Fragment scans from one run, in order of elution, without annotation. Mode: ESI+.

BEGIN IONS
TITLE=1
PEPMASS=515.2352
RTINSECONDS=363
104.1094 25
258.1205 100
END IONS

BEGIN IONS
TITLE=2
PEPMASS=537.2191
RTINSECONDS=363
104.1108 12
221.0275 9
280.1031 100
537.2208 4
END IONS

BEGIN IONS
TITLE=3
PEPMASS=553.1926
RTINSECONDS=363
104.1094 17
221.0275 4
236.9993 7
280.1031 60
296.0788 100
537.2240 3
END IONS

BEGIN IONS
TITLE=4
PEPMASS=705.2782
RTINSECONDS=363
104.1094 23
221.0275 3
236.9993 2
280.1031 67
296.0764 47
361.2265 4
448.1640 100
456.0829 9
537.2175 52
545.1785 7
705.2761 84
END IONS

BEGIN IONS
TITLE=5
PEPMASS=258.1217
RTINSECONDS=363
60.0838 13
71.0761 3
86.1002 41
98.9888 4
104.1180 100
125.0049 59
166.0702 11
184.0832 19
END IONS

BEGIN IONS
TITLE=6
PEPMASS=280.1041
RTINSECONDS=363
60.0827 4
71.0761 2
86.1002 24
104.1109 100
125.0049 22
166.0684 5
184.0813 9
221.0276 47
END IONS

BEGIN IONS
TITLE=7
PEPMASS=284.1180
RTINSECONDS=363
60.0827 8
70.0643 7
71.0749 10
86.0989 100
101.0436 30
104.1094 26
125.0033 62
166.0684 37
184.0794 21
207.0300 20
221.0255 29
236.0937 4
266.1066 26
284.1184 16
END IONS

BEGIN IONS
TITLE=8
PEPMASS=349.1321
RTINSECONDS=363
76.0230 23
84.0457 59
86.0976 7
116.0182 7
126.0583 7
130.0547 53
142.0361 100
162.0293 11
170.0327 53
171.0807 92
199.0641 10
227.0563 25
229.0725 9
245.0677 36
END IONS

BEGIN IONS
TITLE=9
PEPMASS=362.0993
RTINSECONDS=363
60.0817 9
71.0749 15
86.0976 100
104.1094 24
125.0033 19
166.0702 34
179.0236 14
184.0775 25
228.9768 11
266.1066 28
267.0015 30
285.0121 46
344.0865 56
362.0979 35
END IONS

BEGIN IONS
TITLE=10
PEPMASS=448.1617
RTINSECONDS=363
86.0976 12
104.1080 41
166.0630 4
179.0255 4
191.0485 5
198.9808 5
221.0276 53
228.9874 5
266.1089 6
267.0061 5
280.1079 100
285.0145 6
344.0891 8
362.0926 15
END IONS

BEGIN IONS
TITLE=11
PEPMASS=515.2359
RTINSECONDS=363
104.1094 20
258.1206 100
END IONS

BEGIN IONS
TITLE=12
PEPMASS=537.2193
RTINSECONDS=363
104.1109 11
221.0276 7
258.1228 3
280.1032 100
537.2209 3
END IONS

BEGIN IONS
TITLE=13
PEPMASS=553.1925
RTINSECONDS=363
104.1094 11
221.0276 3
237.0016 8
280.1032 35
296.0765 100
END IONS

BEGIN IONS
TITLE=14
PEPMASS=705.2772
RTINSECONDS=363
104.1066 18
221.0297 5
237.0016 6
280.1032 54
296.0765 100
361.2267 6
448.1612 90
456.1070 4
500.1217 2
537.2144 53
545.1885 7
705.2763 47
END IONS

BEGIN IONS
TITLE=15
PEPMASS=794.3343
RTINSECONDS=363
104.1109 2
280.1032 7
537.2209 74
794.3322 100
END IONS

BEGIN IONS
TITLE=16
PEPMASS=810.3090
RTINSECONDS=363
104.1080 3
280.1032 9
296.0765 37
361.2293 3
537.2209 69
553.1916 85
794.3401 100
810.3068 41
END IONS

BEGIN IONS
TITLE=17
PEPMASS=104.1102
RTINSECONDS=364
40.9758 2
41.9231 2
43.0194 8
44.0514 43
44.9279 2
45.0353 33
46.0730 2
57.8949 3
58.0683 67
59.0750 13
59.9053 3
60.0827 100
88.0819 3
104.1123 15
END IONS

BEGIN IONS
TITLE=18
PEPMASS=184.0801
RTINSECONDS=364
44.0524 8
45.0363 5
58.0651 5
60.0827 16
71.0737 13
80.9756 10
83.0002 10
86.0976 51
98.9860 44
101.0097 8
110.0731 5
111.0085 5
125.0049 100
166.0684 5
END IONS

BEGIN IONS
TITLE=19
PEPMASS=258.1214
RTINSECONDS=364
45.0353 2
60.0827 17
71.0749 4
86.0989 49
98.9874 6
104.1180 100
125.0049 79
166.0684 15
184.0813 27
END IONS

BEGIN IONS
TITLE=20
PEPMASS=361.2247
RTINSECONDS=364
60.0827 10
71.0749 2
86.0989 29
98.9874 3
104.1109 100
125.0033 31
166.0666 6
184.0813 14
END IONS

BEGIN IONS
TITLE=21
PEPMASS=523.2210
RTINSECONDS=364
72.0844 3
86.0989 8
104.1094 47
122.0746 5
240.1055 35
258.1206 10
259.1218 6
266.1043 64
280.1056 5
309.1355 5
310.1346 100
369.2113 14
464.1469 80
523.2219 81
END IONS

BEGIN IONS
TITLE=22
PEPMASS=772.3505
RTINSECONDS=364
258.1206 11
515.2353 100
END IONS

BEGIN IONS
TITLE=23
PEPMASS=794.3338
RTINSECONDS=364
104.1109 2
280.1056 7
515.2385 2
537.2209 70
794.3322 100
END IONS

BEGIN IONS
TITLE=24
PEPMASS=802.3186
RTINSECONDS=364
280.1009 8
537.2177 74
553.1849 3
794.3322 100
802.3215 4
END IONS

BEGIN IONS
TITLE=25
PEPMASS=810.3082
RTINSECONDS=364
104.1109 2
296.0765 34
553.1949 100
810.3107 43
END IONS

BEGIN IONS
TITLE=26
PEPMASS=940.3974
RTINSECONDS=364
104.1109 4
296.0741 38
361.2106 2
537.2209 2
553.1916 72
683.2919 3
735.2560 4
794.3243 100
802.3334 3
810.3068 31
922.3216 2
940.3950 28
END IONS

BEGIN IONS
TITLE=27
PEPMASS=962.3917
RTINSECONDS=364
70.9553 1
104.1123 2
119.9104 1
184.0299 1
280.0962 4
448.1552 2
537.2079 6
705.2838 49
794.3441 31
795.3069 2
802.3175 2
873.3225 2
940.4165 4
962.3851 100
END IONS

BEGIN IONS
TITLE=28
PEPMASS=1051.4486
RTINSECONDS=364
537.2144 2
794.3322 50
1051.4468 100
END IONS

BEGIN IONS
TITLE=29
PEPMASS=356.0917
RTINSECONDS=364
60.0839 3
71.0750 3
72.0797 4
86.0976 6
104.1110 100
136.9408 3
162.9502 29
180.9658 3
192.9669 11
208.0121 4
222.0318 4
236.9931 16
282.0591 4
296.0598 6
END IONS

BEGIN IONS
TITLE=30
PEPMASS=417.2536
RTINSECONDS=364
60.0828 2
101.0592 2
104.1124 4
160.1369 100
END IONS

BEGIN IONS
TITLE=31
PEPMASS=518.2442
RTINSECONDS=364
104.1110 65
105.1128 48
106.1123 7
107.1179 7
123.1079 3
128.8508 3
160.1387 35
217.9173 7
258.1208 52
259.1220 88
260.1297 100
261.1280 77
509.4621 7
518.2451 10
END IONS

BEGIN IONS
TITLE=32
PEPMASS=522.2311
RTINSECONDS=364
86.0989 15
104.1067 45
122.0747 58
144.0549 19
184.0701 8
240.1101 15
258.1186 100
259.1311 8
260.1206 12
265.1197 48
309.1357 85
368.2239 12
463.1426 42
522.2263 86
END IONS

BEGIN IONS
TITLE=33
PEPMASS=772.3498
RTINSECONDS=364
258.1208 11
515.2357 100
END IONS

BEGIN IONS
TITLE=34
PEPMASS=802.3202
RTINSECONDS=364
258.1186 9
296.0840 5
515.2325 100
537.2084 5
545.2087 7
553.1854 8
794.3289 11
802.3142 19
END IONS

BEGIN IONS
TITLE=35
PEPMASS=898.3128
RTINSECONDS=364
280.1035 10
296.0743 10
356.3687 6
384.0810 10
537.2247 10
545.2021 34
553.2020 10
641.1933 31
794.3328 13
795.3392 6
801.3273 6
802.3062 100
810.3234 10
862.3066 6
END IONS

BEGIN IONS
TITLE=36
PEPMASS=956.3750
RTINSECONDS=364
100.9208 2
104.1081 2
128.1419 2
280.1011 3
537.2149 6
699.2473 18
707.1928 5
751.2256 8
795.3392 3
802.3182 6
810.2994 19
898.2853 5
953.4084 3
956.3658 100
END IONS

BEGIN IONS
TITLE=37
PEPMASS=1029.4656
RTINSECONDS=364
258.1163 6
515.2357 99
751.2333 3
772.3497 82
810.2794 2
956.3658 11
1029.4530 100
END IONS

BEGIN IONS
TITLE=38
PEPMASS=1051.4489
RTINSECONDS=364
537.2116 2
794.3328 51
1051.4478 100
END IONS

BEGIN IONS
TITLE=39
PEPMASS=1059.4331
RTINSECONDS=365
537.2181 3
794.3328 59
802.3182 5
1051.4568 100
1059.4469 6
END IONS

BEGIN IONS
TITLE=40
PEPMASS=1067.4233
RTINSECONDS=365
296.0792 5
437.1418 2
553.1788 10
760.1926 2
794.3447 2
802.3261 3
810.2994 83
811.3079 2
818.0348 2
964.3184 3
1051.4386 3
1059.4240 5
1067.4258 100
END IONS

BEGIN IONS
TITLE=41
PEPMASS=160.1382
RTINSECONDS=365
43.0194 11
44.0515 3
45.0590 6
53.0406 4
55.0573 100
58.0673 11
59.0502 29
60.0828 56
83.0515 36
101.0635 31
160.1387 5
END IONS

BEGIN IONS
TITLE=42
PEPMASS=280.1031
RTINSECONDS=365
71.0738 2
86.0989 27
104.1095 85
146.9861 2
221.0257 100
END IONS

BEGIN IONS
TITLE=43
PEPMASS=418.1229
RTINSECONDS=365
60.0817 3
71.0785 3
86.0989 35
104.1081 100
146.9827 6
160.1405 13
161.1397 16
162.9448 4
176.9931 7
192.9669 4
206.9796 3
221.0257 97
236.9953 4
296.0695 9
END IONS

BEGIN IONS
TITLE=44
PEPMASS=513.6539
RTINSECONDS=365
58.0566 20
79.9445 20
104.1081 100
131.1518 20
147.8649 20
148.1624 20
160.1387 20
161.0095 20
163.8394 20
194.1126 20
226.9358 20
249.2592 20
280.1035 60
492.2896 40
END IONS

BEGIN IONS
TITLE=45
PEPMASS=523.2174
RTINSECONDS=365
86.0989 23
104.1095 28
122.0762 5
123.0751 4
144.0532 4
221.0236 4
240.1079 41
258.1186 8
266.1114 41
280.1058 6
309.1357 6
310.1324 100
369.2170 16
464.1443 46
END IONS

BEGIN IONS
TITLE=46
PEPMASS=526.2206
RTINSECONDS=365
104.1095 100
105.1114 4
240.1144 4
258.1186 52
259.1266 4
266.1046 4
269.1047 4
280.1105 7
310.1497 6
397.6618 7
434.0971 9
464.1503 7
478.1456 4
523.2288 7
END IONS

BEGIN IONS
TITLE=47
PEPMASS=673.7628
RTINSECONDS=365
41.0379 5
86.0963 5
104.1081 20
160.1369 5
237.0039 7
258.1186 9
280.1011 37
296.0768 100
297.0763 7
361.2323 7
537.2116 65
538.2186 9
553.1920 28
554.2040 5
END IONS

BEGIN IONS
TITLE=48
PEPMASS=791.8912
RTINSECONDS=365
104.1124 10
296.0792 10
361.2136 4
398.4076 4
534.2061 35
534.7129 32
535.2070 8
537.2084 10
553.2020 4
662.7628 45
663.2767 100
663.7763 18
END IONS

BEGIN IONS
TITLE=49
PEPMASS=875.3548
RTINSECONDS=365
104.1124 13
280.1058 27
361.2323 13
522.2327 13
534.2223 13
534.7129 13
537.2084 42
590.4908 13
645.8887 13
662.7411 13
663.2731 71
791.8118 20
794.3408 100
795.3313 20
END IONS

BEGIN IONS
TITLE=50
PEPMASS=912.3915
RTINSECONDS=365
230.2292 7
515.2325 20
526.2066 13
537.2051 13
654.7839 13
655.2767 52
655.7661 20
735.2566 13
783.3282 13
783.8436 91
784.3355 13
794.3250 100
795.3511 13
912.4003 26
END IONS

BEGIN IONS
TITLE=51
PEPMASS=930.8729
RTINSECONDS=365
53.9998 9
201.8959 9
261.1938 9
537.2181 34
553.2020 34
560.4946 17
762.4882 17
783.8436 17
794.3210 100
795.3551 17
801.9520 17
810.3035 99
811.2959 26
912.3918 17
END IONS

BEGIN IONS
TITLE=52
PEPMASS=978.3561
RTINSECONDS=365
104.1067 9
198.1947 9
215.0122 9
250.0142 9
265.0579 9
296.0695 9
537.2051 26
553.2020 17
717.5266 17
721.2508 71
794.3527 100
810.3394 17
818.2760 17
875.2556 17
END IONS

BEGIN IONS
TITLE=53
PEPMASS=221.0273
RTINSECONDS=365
42.9411 35
43.9080 17
49.0108 17
56.0451 17
59.0492 17
60.0839 35
69.0366 17
71.0762 17
96.0097 35
104.1110 69
113.9988 69
124.0125 100
132.0435 35
184.0759 35
END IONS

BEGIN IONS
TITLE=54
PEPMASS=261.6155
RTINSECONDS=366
45.0345 14
60.0818 24
71.0750 16
86.0990 100
104.1096 82
105.1115 7
125.0020 53
151.0037 9
166.0669 24
177.0157 6
181.0113 8
184.0797 16
204.1488 6
207.0283 22
END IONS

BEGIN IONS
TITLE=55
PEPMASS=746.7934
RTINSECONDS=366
90.0396 10
104.1125 31
113.0734 7
176.0484 7
221.0300 7
246.1319 7
258.1188 7
280.1013 43
357.1946 7
361.2299 10
393.8626 7
537.2219 100
538.2354 13
699.2404 22
END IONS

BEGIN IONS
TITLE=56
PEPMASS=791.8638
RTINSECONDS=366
104.1096 14
175.2047 6
234.8433 6
280.1013 14
361.2219 6
409.2383 6
534.2032 23
534.7133 20
535.2172 9
537.2251 14
662.7670 39
663.2556 100
663.7732 30
751.2186 6
END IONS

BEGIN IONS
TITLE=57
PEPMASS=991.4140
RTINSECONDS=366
104.1110 5
125.0413 2
280.1013 2
361.2192 2
534.2032 4
537.2088 14
538.6952 2
663.2592 5
713.2195 2
734.3087 55
794.3295 100
795.3240 2
802.3029 5
948.3864 2
END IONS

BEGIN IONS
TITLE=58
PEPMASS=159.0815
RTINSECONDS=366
43.0554 5
68.0522 6
70.0668 100
113.0749 7
114.0619 2
END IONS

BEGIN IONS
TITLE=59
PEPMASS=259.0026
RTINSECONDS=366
60.0818 7
61.0859 4
86.0990 13
87.1021 20
98.9862 4
104.1096 54
105.1129 100
125.0035 40
126.0065 11
166.0687 3
167.0735 6
184.0797 5
185.0821 11
END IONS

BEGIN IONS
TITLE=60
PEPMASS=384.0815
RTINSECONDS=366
60.0796 4
61.0859 4
86.1003 19
87.1021 20
98.9848 6
104.1110 57
105.1144 100
125.0020 31
126.0065 9
166.0669 5
167.0735 10
184.0778 12
185.0802 19
325.0055 60
END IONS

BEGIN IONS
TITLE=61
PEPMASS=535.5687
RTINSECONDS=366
86.0951 33
90.0983 17
98.1337 17
104.1096 50
105.1158 17
114.9265 17
121.9025 17
134.1756 17
146.1066 17
147.0697 50
280.1060 33
281.0665 67
325.0055 100
415.0558 33
END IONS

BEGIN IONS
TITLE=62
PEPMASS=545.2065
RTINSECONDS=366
86.0990 17
104.1110 51
221.0321 8
237.0020 10
258.1278 5
280.0966 31
281.1066 8
296.0746 61
310.1351 8
361.2219 5
369.2092 8
427.0549 100
486.1260 75
537.2153 21
END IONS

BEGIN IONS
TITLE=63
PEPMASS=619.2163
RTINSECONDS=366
104.1096 48
240.1146 8
258.1165 70
280.1084 29
310.1326 23
344.0844 24
362.1012 83
369.2092 16
427.0316 8
456.0898 14
464.1416 24
486.1446 8
523.2260 100
537.2121 19
END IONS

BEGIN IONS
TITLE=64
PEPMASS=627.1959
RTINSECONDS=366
72.0821 25
104.1082 37
139.9620 25
221.0217 25
258.1346 25
280.1013 50
310.1277 25
344.0818 25
362.1039 37
523.2389 62
550.1326 37
568.0967 50
609.1842 100
627.1966 62
END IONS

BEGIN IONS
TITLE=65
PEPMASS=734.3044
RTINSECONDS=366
104.1110 9
280.1060 35
361.2272 3
477.1846 16
537.2186 100
545.1796 3
734.3048 28
END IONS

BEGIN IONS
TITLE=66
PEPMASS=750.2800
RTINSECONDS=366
104.1110 11
280.1060 47
296.0794 59
361.2353 4
448.1530 4
472.0685 4
477.2000 16
493.1603 12
537.2219 100
538.2093 4
545.1829 7
553.1958 41
734.3010 25
750.2713 18
END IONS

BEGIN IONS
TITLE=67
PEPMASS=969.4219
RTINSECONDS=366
102.0876 3
104.1082 9
154.1370 3
167.8082 3
280.1060 6
296.0770 13
406.0858 6
537.2056 13
553.1991 9
712.3078 13
735.2458 9
750.2636 6
794.3216 100
969.4276 78
END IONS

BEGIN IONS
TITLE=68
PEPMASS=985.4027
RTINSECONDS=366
91.0144 6
104.1139 6
280.1107 6
326.2025 6
427.4732 6
553.1793 6
605.4749 6
707.1859 6
728.2849 16
751.2301 6
794.3177 24
810.2961 9
969.4363 19
985.3986 100
END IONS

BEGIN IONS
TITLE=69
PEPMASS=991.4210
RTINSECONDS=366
160.0481 2
185.1147 2
212.1554 2
280.1013 6
296.0673 4
379.8488 4
537.2186 7
734.3010 41
751.2031 4
794.3375 66
802.3069 7
931.3894 4
985.3986 18
991.4297 100
END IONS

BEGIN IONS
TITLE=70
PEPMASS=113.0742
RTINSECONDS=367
42.0361 40
42.9291 17
43.0554 40
44.0552 20
53.0202 20
59.9946 20
68.0499 80
69.0471 40
70.0679 100
82.0351 20
84.0664 20
86.0651 60
95.0618 20
111.1286 20
END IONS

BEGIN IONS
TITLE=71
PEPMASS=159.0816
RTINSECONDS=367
43.0554 5
68.0510 3
70.0668 100
113.0748 6
END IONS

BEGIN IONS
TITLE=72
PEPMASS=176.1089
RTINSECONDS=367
70.0668 100
113.0748 11
END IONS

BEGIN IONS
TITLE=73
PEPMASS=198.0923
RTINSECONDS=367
70.0668 100
98.9777 3
113.0718 14
153.0657 2
END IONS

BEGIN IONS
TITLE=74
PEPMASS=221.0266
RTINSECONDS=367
40.9525 50
59.0513 50
84.0419 50
86.1003 50
94.1119 50
98.9847 50
104.1096 100
122.0592 50
124.0124 50
138.0482 50
159.0805 50
160.0569 50
185.0304 100
189.0957 100
END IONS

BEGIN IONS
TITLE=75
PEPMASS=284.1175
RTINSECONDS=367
60.0817 16
70.0656 4
71.0762 10
86.0977 100
101.0437 38
104.1110 9
125.0035 71
166.0686 52
181.0169 4
184.0796 23
207.0343 20
236.1005 5
266.1092 33
284.1187 20
END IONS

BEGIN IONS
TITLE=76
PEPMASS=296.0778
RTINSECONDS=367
60.0828 4
71.0726 5
86.0977 42
104.1110 100
237.0061 6
END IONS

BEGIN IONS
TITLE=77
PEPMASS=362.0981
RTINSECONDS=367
60.0817 10
71.0738 10
86.0977 100
104.1081 26
125.0019 19
166.0668 28
179.0238 15
184.0815 21
228.9792 15
266.1069 26
266.9995 24
285.0101 49
344.0869 50
362.0984 34
END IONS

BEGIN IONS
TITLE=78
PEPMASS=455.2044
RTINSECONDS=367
86.0977 6
104.1096 28
221.0278 33
280.1012 100
285.0077 2
344.0921 2
362.0930 2
END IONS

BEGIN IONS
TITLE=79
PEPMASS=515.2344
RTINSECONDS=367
104.1110 22
258.1209 100
END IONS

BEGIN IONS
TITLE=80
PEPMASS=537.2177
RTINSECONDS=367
104.1096 11
221.0278 8
258.1231 3
280.1035 100
537.2150 3
END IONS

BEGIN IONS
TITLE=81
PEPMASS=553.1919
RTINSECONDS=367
104.1110 15
221.0237 3
236.9997 7
280.1059 44
296.0768 100
537.2216 3
END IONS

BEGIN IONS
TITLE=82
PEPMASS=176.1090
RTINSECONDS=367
70.0679 100
113.0763 12
END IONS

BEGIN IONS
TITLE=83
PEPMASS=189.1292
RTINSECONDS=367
70.0668 100
84.0818 34
85.0304 4
97.0757 3
102.0563 2
113.0763 22
END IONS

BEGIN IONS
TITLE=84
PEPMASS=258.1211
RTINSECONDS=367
60.0828 9
71.0750 2
86.0990 32
98.9861 3
104.1096 100
125.0035 43
166.0686 7
184.0796 14
END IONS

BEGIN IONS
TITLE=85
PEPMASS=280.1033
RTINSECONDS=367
60.0817 3
71.0738 2
86.0990 28
104.1110 100
125.0035 11
166.0686 3
184.0796 5
221.0278 90
END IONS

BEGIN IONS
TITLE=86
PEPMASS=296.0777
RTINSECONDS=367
71.0738 4
86.0977 33
104.1096 100
221.0257 19
236.9997 6
END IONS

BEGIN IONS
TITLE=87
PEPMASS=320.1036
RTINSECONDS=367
68.0487 16
76.0243 42
84.0458 29
86.0977 12
88.0239 83
104.1096 45
114.0573 100
116.0198 19
142.0547 41
144.0161 9
162.0241 28
174.0291 9
179.0576 12
191.0585 24
END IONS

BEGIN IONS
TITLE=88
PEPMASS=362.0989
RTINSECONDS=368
60.0817 14
71.0750 10
86.0977 100
104.1110 26
125.0019 18
166.0668 26
179.0257 12
184.0815 24
228.9856 16
266.1092 28
267.0018 29
285.0125 48
344.0843 50
362.0984 32
END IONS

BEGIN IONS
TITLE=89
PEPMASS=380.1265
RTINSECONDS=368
76.0231 36
84.0445 24
86.0990 50
130.0357 43
131.0585 24
148.0495 85
162.0276 51
233.0719 100
234.0857 53
266.1069 31
266.9995 31
285.0125 44
344.0817 46
362.1037 31
END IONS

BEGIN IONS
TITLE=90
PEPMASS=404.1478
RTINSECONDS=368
86.1003 66
104.1081 30
125.0019 18
129.1014 12
130.0405 12
166.0668 18
184.0815 24
207.0383 18
240.1058 24
250.1320 94
266.1115 91
284.1211 100
309.0469 57
368.1297 58
END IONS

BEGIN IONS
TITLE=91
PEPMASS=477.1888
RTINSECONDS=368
86.1003 2
104.1067 15
221.0257 35
280.1035 100
END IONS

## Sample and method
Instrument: ABI Sciex 6600 TripleTOF
Run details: run type: pooled QC; treatment: quality control; sample source: MCF-7 cell; chromatography: Reversed phase; ACQUITY UPLC BEH Amide (100 x 2.1mm,1.7um); material: Breast cancer cells
Study: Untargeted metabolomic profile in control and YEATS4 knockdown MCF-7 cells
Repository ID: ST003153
